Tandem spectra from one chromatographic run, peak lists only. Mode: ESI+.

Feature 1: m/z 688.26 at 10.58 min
mz = [671.223,669.609,662.337,660.100,659.447,656.530,655.533,653.537,652.286,643.374,628.325,604.526,570.293,509.270,508.005,491.491,445.387,309.316,285.303,283.199,281.337,257.180]
h = [8,5,3,4,4,3,3,20,21,3,5,2,3,100,3,35,4,6,39,73,17,8]

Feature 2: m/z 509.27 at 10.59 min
mz = [491.458,417.344,355.330,309.320,285.216,283.178,281.210,257.162,233.017,209.076,191.232,188.909,171.136]
h = [100,30,16,4,24,75,8,9,12,54,14,8,6]

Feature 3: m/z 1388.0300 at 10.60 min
mz = [1351.857,1136.838,1108.492,1052.056,1050.626,997.755,724.568,723.475,721.435,716.354,714.206,711.288,690.519,688.156,673.327,655.575,536.880,535.326,519.001,517.577,511.075,509.951]
h = [7,8,8,7,9,5,44,100,11,31,60,8,20,16,8,5,17,38,11,36,26,15]

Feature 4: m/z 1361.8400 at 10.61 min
mz = [1343.204,1268.259,1238.876,1192.604,1118.154,1088.218,721.565,698.478,697.515,696.533,695.412,690.282,689.486,688.099,664.172,663.196,661.295,660.221,572.294,509.616,493.459,491.241]
h = [10,13,18,12,12,18,13,22,100,29,19,17,20,97,18,70,16,14,11,37,27,26]

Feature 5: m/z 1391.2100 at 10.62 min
mz = [1364.481,1358.502,1111.504,1099.676,969.397,723.821,719.479,717.457,716.260,703.601,693.644,691.318,690.168,688.357,537.467,521.478,520.689,510.849,493.457,491.459,469.195,465.303]
h = [5,4,3,4,5,4,100,16,21,4,85,7,11,3,7,6,6,5,6,4,3,5]

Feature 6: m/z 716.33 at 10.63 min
mz = [699.117,698.051,681.480,680.561,537.305,536.475,535.609,534.882,519.553,518.462,517.484,447.018,311.361,310.283,309.298,285.203,283.133,235.188]
h = [5,3,8,5,45,38,9,3,35,23,5,1,8,5,46,100,13,1]

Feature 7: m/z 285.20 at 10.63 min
mz = [229.237,227.244,211.158,193.093,192.187,145.005,137.110,136.076,135.022,123.066,117.012,111.059,108.964,102.919,97.051,95.013,92.987,89.053,84.972,82.998,80.968,78.987]
h = [100,2,52,9,9,3,29,11,3,37,7,26,45,7,26,67,5,4,10,6,33,5]

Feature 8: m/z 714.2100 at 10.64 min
mz = [697.300,696.273,686.113,682.239,679.438,678.490,653.354,535.409,534.289,517.478,489.455,488.438,487.415,481.478,443.253,439.474,311.270,310.062,309.194,289.331,284.121,283.218]
h = [3,4,2,3,5,8,3,100,26,90,6,5,3,3,2,4,3,2,43,2,2,20]

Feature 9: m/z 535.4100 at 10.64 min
mz = [517.492,516.734,499.583,443.486,437.394,406.410,392.246,351.231,349.417,319.256,303.255,237.131,235.144,232.884,231.178,226.995,209.102,199.150,191.170,171.051,149.036,146.996]
h = [100,12,2,39,2,1,2,3,2,3,4,2,2,2,3,4,5,4,3,2,1,2]

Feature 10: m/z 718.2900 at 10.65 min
mz = [700.332,699.401,698.312,683.503,682.400,681.498,539.315,538.295,537.258,536.481,521.468,520.447,519.445,493.416,467.328,312.294,311.289,310.268,309.215,286.233,285.198,283.162]
h = [3,3,2,2,8,3,31,53,29,6,16,24,12,4,8,2,33,17,26,37,100,7]

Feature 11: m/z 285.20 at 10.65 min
mz = [230.233,229.221,212.069,211.263,194.215,193.227,137.047,134.952,124.100,123.013,121.011,111.083,110.083,109.060,102.998,99.124,97.100,95.981,95.018,85.118,80.980,78.886]
h = [18,100,6,25,4,6,24,5,6,38,4,25,9,45,12,7,14,10,57,9,27,7]

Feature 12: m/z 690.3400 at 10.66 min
mz = [673.088,672.372,655.517,654.443,510.926,509.592,508.926,493.442,492.549,447.348,311.388,286.346,285.240,283.211,281.215,257.187]
h = [2,5,4,1,100,5,2,29,6,1,1,4,84,52,3,2]

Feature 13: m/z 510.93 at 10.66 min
mz = [493.433,492.405,400.255,316.825,315.375,311.144,286.339,285.280,283.238,281.061,269.319,265.306,257.236,230.215,229.280,227.172,213.985,211.191,210.140,209.130,192.027,191.227]
h = [70,100,2,2,2,2,3,76,81,3,2,2,3,2,28,12,2,19,3,19,3,10]

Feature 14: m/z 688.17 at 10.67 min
mz = [678.388,670.828,669.303,668.578,659.280,655.075,653.554,652.370,651.362,641.501,627.597,617.363,509.450,508.818,507.306,491.471,489.496,476.307,309.105,285.320,283.155,281.215]
h = [3,16,10,6,4,5,16,5,6,5,8,6,100,44,9,58,6,5,12,70,81,40]

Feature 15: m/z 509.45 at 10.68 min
mz = [491.450,435.368,399.275,393.406,325.283,309.724,285.152,283.267,281.234,229.221,211.262,209.185,163.081]
h = [100,2,15,2,9,9,9,39,12,4,3,29,4]

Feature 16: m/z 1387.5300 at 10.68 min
mz = [1369.024,1354.590,1353.145,1149.818,1126.046,1050.107,1049.425,946.585,888.900,724.617,723.554,722.862,721.703,716.670,715.855,714.251,698.648,690.360,688.156,537.211,535.214,517.478]
h = [15,20,10,10,10,25,14,14,12,63,100,29,17,10,43,56,12,23,30,19,38,33]

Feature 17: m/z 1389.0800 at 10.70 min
mz = [1336.411,1328.674,1194.163,1144.802,1037.905,897.470,725.612,724.580,723.521,718.267,717.330,716.248,715.403,714.434,691.559,690.190,688.555,687.260,679.488,517.602,511.724,493.550]
h = [15,13,18,15,36,18,53,100,84,15,13,43,29,26,15,38,49,26,18,15,16,14]

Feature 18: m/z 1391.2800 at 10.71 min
mz = [1373.171,1357.545,1354.666,1317.656,1270.235,1236.456,1117.583,1111.217,904.670,869.334,751.334,725.477,719.555,717.383,715.886,695.664,693.551,691.374,689.158,651.386,538.325,469.550]
h = [8,14,3,11,3,3,4,6,4,3,3,6,100,9,6,7,58,4,3,3,4,3]

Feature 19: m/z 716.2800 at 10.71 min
mz = [699.437,698.749,697.712,681.616,680.562,663.544,537.432,536.480,535.646,534.865,519.469,518.479,517.476,493.484,491.545,452.435,311.317,310.300,309.224,285.329,284.219,283.212]
h = [2,4,5,6,14,1,53,98,41,5,33,71,20,1,1,1,8,13,56,100,8,26]

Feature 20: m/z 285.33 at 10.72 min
mz = [229.186,211.202,209.196,193.133,173.200,159.206,137.075,136.024,123.837,123.044,116.967,111.026,109.078,103.022,101.055,96.875,94.995,93.095,88.935,84.925,83.033,80.949]
h = [100,48,5,8,5,7,20,5,5,53,13,30,57,6,3,29,67,4,4,5,4,25]

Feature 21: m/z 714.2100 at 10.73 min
mz = [704.135,699.293,697.359,696.640,695.739,681.458,679.515,678.725,670.238,589.690,581.632,535.473,534.664,533.280,517.562,516.481,515.447,488.443,397.063,391.444,309.252,283.355]
h = [2,1,2,4,2,2,12,3,1,2,2,100,40,4,89,4,3,2,2,1,29,15]

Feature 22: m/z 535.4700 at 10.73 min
mz = [517.397,516.437,498.447,460.439,443.392,442.481,437.136,436.536,411.492,398.330,397.308,366.290,347.429,332.343,311.293,309.286,307.133,283.269,233.223,217.170,169.025,157.045]
h = [100,18,4,8,35,8,2,6,6,9,4,2,3,6,2,12,3,13,3,11,4,3]

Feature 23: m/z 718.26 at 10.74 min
mz = [700.662,699.674,683.526,682.438,681.470,539.209,538.245,537.314,536.598,521.477,520.484,519.434,493.351,467.322,312.327,311.262,310.309,309.267,286.285,285.274,284.219,283.188]
h = [3,3,3,6,2,38,50,17,7,19,24,9,6,8,3,40,14,23,31,100,3,5]

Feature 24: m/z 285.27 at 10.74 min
mz = [230.177,229.206,212.215,211.193,194.198,193.183,159.099,151.077,137.086,123.069,112.016,110.992,110.119,109.078,104.029,103.025,97.082,95.973,94.944,92.920,88.990,85.016]
h = [22,100,5,37,6,4,6,6,23,35,7,28,6,56,4,8,23,6,67,5,8,7]

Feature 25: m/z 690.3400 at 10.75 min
mz = [672.712,671.602,655.404,654.275,510.872,509.531,508.718,493.533,492.583,491.541,447.404,311.356,286.328,285.263,284.342,283.210,282.255,281.240,257.235]
h = [6,2,5,2,100,9,2,26,8,1,2,2,5,87,9,51,3,4,3]

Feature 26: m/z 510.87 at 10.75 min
mz = [493.581,492.471,436.261,418.469,417.268,366.094,310.342,286.078,285.271,284.266,283.265,282.316,281.260,265.295,229.120,228.067,227.185,211.267,210.232,209.140,191.128,189.198]
h = [51,100,8,27,2,1,3,4,51,23,47,4,6,3,18,4,16,6,2,20,8,3]

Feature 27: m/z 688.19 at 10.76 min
mz = [671.195,670.452,669.500,660.432,657.387,653.694,653.067,652.243,651.397,638.456,617.775,509.338,508.716,507.389,491.451,490.688,489.419,309.325,285.285,283.220,281.256,257.258]
h = [9,12,7,3,3,5,7,5,7,3,3,100,39,9,50,6,3,3,79,100,39,11]

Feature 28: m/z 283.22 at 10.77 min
mz = [227.095,209.112,191.141,187.110,170.899,149.114,141.187,135.026,129.049,127.122,125.029,123.011,121.043,111.063,108.996,106.975,105.126,96.899,95.019,92.987,82.897,81.047]
h = [29,80,83,18,10,11,6,100,5,9,22,21,77,12,53,25,17,21,54,42,11,29]

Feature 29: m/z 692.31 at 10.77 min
mz = [673.957,673.206,657.313,656.476,512.058,510.967,510.135,495.508,494.493,493.493,469.343,467.352,465.271,447.193,441.367,286.344,285.229,284.238,283.178,257.267]
h = [8,5,3,6,100,20,2,1,28,7,11,23,5,1,1,51,56,23,30,1]

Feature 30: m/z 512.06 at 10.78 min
mz = [494.591,493.457,420.132,312.061,287.236,286.213,285.251,284.200,283.221,265.233,257.031,245.145,229.229,228.121,227.138,212.220,211.141,210.264,209.103,191.242]
h = [100,27,2,5,2,47,50,51,73,5,1,1,18,7,8,5,10,4,11,6]

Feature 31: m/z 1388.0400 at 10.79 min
mz = [1368.828,1354.690,1353.838,1342.545,1325.622,1066.450,1050.494,724.752,723.626,722.632,716.364,715.601,713.996,698.714,690.076,688.232,535.569,517.549,509.224,508.549,491.315,469.258]
h = [12,11,6,6,7,6,7,65,100,17,20,10,32,8,18,7,15,16,14,14,9,7]

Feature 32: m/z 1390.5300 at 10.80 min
mz = [1371.927,726.500,719.510,718.374,717.652,716.223,715.577,714.396,700.474,698.528,693.465,690.068,688.195,539.281,537.516,536.827,521.575,519.549,510.971,509.551,493.539,491.490]
h = [11,9,41,40,29,100,19,10,10,10,18,78,58,15,22,39,16,40,37,21,15,21]

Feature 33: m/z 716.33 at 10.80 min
mz = [699.126,698.304,697.676,696.492,681.411,680.431,537.316,536.501,535.524,519.519,518.528,517.484,493.380,465.258,396.443,310.347,309.251,285.235,284.356,283.288,235.175]
h = [4,4,3,1,12,8,47,88,25,40,54,13,1,2,1,9,55,100,12,19,1]

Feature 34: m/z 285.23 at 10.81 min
mz = [229.263,211.142,209.240,193.139,191.189,137.105,135.079,131.065,129.020,127.032,123.100,111.070,109.058,103.112,97.043,94.980,92.956,90.984,89.007,84.999,80.935,78.987]
h = [100,40,3,3,3,21,3,4,2,2,29,17,41,2,17,66,2,3,8,7,19,3]

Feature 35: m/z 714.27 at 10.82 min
mz = [697.627,696.956,696.336,679.556,678.297,661.665,655.687,654.545,535.547,534.797,517.440,489.265,469.240,445.391,440.233,425.298,385.404,371.385,367.158,309.298,283.243,281.213]
h = [2,5,3,13,2,2,2,3,100,31,98,2,1,2,1,2,1,2,1,33,19,1]

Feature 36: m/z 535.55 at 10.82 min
mz = [517.547,516.632,499.443,461.104,460.345,443.460,424.951,421.287,408.842,406.426,391.029,389.281,379.284,374.242,372.344,331.369,309.235,307.363,298.368,275.245,242.216,220.911]
h = [100,41,7,8,13,33,10,3,5,10,3,7,3,5,4,8,16,4,4,5,3,4]

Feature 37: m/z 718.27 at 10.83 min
mz = [701.001,700.002,699.012,683.452,682.539,681.655,539.212,538.273,537.163,536.215,521.467,520.492,519.565,493.365,467.404,312.356,311.299,310.277,309.266,286.262,285.199,283.215]
h = [4,5,2,2,6,2,47,46,15,2,25,16,6,4,8,2,44,10,18,27,100,5]

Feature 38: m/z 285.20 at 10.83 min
mz = [229.223,212.242,211.189,181.197,151.124,148.932,137.121,136.036,135.131,123.950,123.083,110.970,110.038,109.045,103.087,96.995,95.934,94.980,93.051,89.031,85.003,81.032]
h = [100,20,38,3,4,5,20,5,5,3,36,19,7,48,5,18,4,74,5,6,9,23]

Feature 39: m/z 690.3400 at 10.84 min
mz = [672.491,671.648,655.526,654.403,510.897,509.182,493.482,492.539,491.469,286.323,285.249,284.226,283.217,281.204,257.231]
h = [5,1,2,2,100,7,22,6,2,6,80,7,43,3,2]

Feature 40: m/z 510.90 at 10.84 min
mz = [493.553,492.485,491.577,474.764,436.345,418.291,417.436,320.114,304.214,286.357,285.240,284.242,283.159,281.225,266.093,265.258,229.256,227.236,210.947,209.214,191.164,142.939]
h = [95,89,13,4,12,24,5,4,3,9,100,27,100,9,3,8,11,12,16,15,4,6]

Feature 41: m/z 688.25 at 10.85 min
mz = [670.986,670.248,669.230,659.319,653.499,652.510,651.280,628.119,509.386,507.464,491.354,489.490,309.332,285.215,283.256,282.166,281.267,257.232]
h = [10,7,4,2,12,4,1,1,100,6,48,2,3,73,82,2,34,7]

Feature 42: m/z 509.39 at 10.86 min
mz = [491.522,490.420,473.381,453.104,435.222,417.445,416.353,399.436,350.667,349.992,335.301,319.309,309.311,297.099,289.267,285.278,283.204,281.207,227.133,210.259,209.177,189.153]
h = [100,14,3,2,4,30,2,1,2,2,1,1,3,1,1,13,26,9,2,2,17,8]

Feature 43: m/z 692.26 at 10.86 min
mz = [674.069,673.454,657.341,656.453,513.228,512.150,511.245,510.347,495.528,494.487,493.669,469.406,467.336,465.275,448.456,441.325,311.338,286.245,285.217,284.277,283.255,257.240]
h = [6,8,4,6,1,100,36,3,1,27,10,15,25,7,1,2,1,50,62,28,30,2]

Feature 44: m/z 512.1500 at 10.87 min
mz = [494.444,493.441,439.488,303.246,286.806,286.194,285.256,284.126,283.246,258.144,230.224,229.229,228.196,227.273,212.085,211.058,210.254,209.071,192.244,190.880,183.093,173.216]
h = [100,20,3,2,3,78,73,59,79,1,9,18,13,1,4,17,7,6,3,5,2,3]

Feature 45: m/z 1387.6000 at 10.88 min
mz = [1370.943,1368.158,1352.971,1351.913,1246.603,970.816,724.596,723.373,721.605,716.184,714.319,713.477,712.635,699.223,688.739,687.707,686.176,685.266,626.338,535.437,517.519,509.468]
h = [6,4,4,4,3,4,28,100,7,3,8,5,5,4,4,11,3,3,4,3,6,3]

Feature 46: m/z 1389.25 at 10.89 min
mz = [1369.956,1353.103,1299.935,1278.001,1195.344,970.663,969.588,725.596,724.637,723.507,718.796,717.448,716.344,715.542,714.630,693.567,691.615,613.039,519.569,518.624,517.627,490.978]
h = [25,21,16,18,18,22,15,34,50,100,25,50,17,22,15,33,24,18,26,24,14,20]

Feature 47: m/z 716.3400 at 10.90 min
mz = [699.343,698.387,697.436,681.446,680.629,679.982,537.340,536.469,535.565,534.732,519.466,518.440,517.430,465.382,379.374,311.261,310.229,309.233,285.307,283.212,235.221,229.231]
h = [4,5,2,7,4,2,46,70,19,3,41,42,9,2,1,8,7,46,100,19,2,1]

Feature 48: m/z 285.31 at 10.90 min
mz = [229.246,211.137,193.024,192.203,153.149,151.165,149.125,137.096,136.015,123.107,117.106,110.996,109.044,103.066,96.971,95.041,92.883,88.944,84.925,83.049,80.875,78.988]
h = [100,51,13,5,3,3,6,26,3,37,3,28,57,14,22,70,7,4,7,5,33,4]

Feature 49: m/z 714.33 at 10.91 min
mz = [697.296,696.357,695.631,683.357,682.396,679.616,678.269,653.330,535.435,534.498,533.560,517.577,516.510,507.562,503.306,471.412,468.311,467.080,409.397,309.365,284.304,283.198]
h = [11,8,4,3,3,13,9,4,100,69,21,71,5,3,4,4,5,3,3,26,3,16]

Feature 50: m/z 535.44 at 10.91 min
mz = [517.433,516.401,499.477,478.121,461.494,460.540,443.454,441.943,422.308,408.386,377.066,363.318,309.129,303.329,289.151,283.306,255.048,223.123,217.237,193.055,190.857,172.927]
h = [100,16,2,3,27,7,48,8,3,3,2,2,6,4,2,7,2,2,2,4,2,3]

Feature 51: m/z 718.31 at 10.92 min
mz = [701.026,700.233,699.597,683.640,682.377,681.612,538.908,537.459,536.552,521.535,520.423,519.443,493.323,467.402,312.294,311.283,310.227,309.305,287.285,286.238,285.181,283.279]
h = [5,1,2,4,5,1,91,14,3,26,13,4,3,5,2,49,10,12,2,23,100,4]

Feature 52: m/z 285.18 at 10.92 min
mz = [230.212,229.174,212.228,211.125,193.192,151.013,137.858,137.013,124.111,123.029,117.058,111.081,110.000,109.082,102.931,97.044,96.062,94.921,89.006,85.096,83.019,80.955]
h = [17,100,7,42,6,8,4,40,12,57,4,12,9,45,23,31,7,65,7,10,6,27]

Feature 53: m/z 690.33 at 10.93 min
mz = [673.159,672.396,655.356,654.317,510.940,509.107,493.554,492.571,467.458,447.471,311.301,286.315,285.266,283.195,281.290,257.241]
h = [2,7,4,2,100,7,26,9,1,2,1,6,82,49,3,2]

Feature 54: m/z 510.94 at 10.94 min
mz = [493.472,492.467,491.369,474.393,436.321,418.344,400.492,311.355,301.326,285.334,284.319,283.213,282.167,281.185,229.221,227.118,210.991,210.248,209.140,191.247,190.167,173.163]
h = [65,100,4,4,7,16,4,2,1,57,18,46,7,3,15,10,5,4,12,11,3,2]

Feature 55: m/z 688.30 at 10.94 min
mz = [671.593,670.905,670.058,668.979,665.683,660.071,655.442,653.364,652.413,628.131,627.417,509.213,508.395,507.218,491.453,489.347,445.369,309.367,285.198,283.129,281.184,257.230]
h = [3,9,5,5,1,1,3,11,3,1,1,100,22,5,40,2,1,4,62,74,27,7]

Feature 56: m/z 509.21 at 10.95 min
mz = [491.448,490.418,473.548,435.259,419.450,416.486,415.812,408.289,401.290,371.378,286.262,283.187,281.236,273.234,265.063,257.318,251.147,211.016,209.130,207.081,191.157,189.139]
h = [100,32,1,7,3,9,2,2,1,2,1,25,10,1,1,2,2,1,6,5,7,2]

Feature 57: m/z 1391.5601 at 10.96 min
mz = [1389.952,1196.651,1195.502,721.645,720.592,719.511,718.475,717.412,716.299,695.584,694.524,693.477,692.485,691.514,690.175,689.464,688.315,539.229,537.625,520.181,493.132,467.419]
h = [8,4,9,35,11,100,7,28,8,14,8,68,6,27,10,4,7,7,6,5,4,4]

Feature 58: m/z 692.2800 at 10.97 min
mz = [674.145,673.500,657.359,656.476,512.098,511.191,510.418,494.446,493.517,469.431,468.443,467.285,465.249,448.318,447.363,441.257,286.269,285.260,284.256,283.188,257.248]
h = [5,6,2,5,100,25,6,29,6,16,2,32,7,1,1,2,48,61,28,27,1]

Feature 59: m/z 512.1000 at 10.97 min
mz = [494.419,493.485,312.313,311.327,286.313,285.353,284.233,283.226,230.279,229.245,228.056,227.189,212.201,211.193,209.233,192.247,191.086,185.209,182.940,144.140]
h = [100,29,2,1,40,92,50,67,2,18,11,7,6,15,18,1,17,1,1,2]

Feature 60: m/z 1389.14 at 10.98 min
mz = [1354.406,1338.231,1289.301,1050.450,1035.986,969.427,725.463,724.549,723.545,719.701,718.234,717.350,716.209,715.313,714.374,698.064,693.602,691.469,689.137,688.301,687.279,535.157]
h = [17,13,15,15,13,22,51,100,77,47,13,55,40,19,28,20,21,44,13,22,12,20]

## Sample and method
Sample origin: Prochlorococcus marinus
Acquired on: LTQ XL
Preparation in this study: Total lipid extract of culture; LTQ XL mass spectrometry, positive ion mode.
Extract: total lipid extract
Strain: MIT 9215
Material: culture cells
Method: LTQ XL, positive mode
Data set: Prochlorococcus marinus str. MIT 9215 TLE positive mode
Tags: Cyanobacteria, intact polar lipids, Prochlorococcus
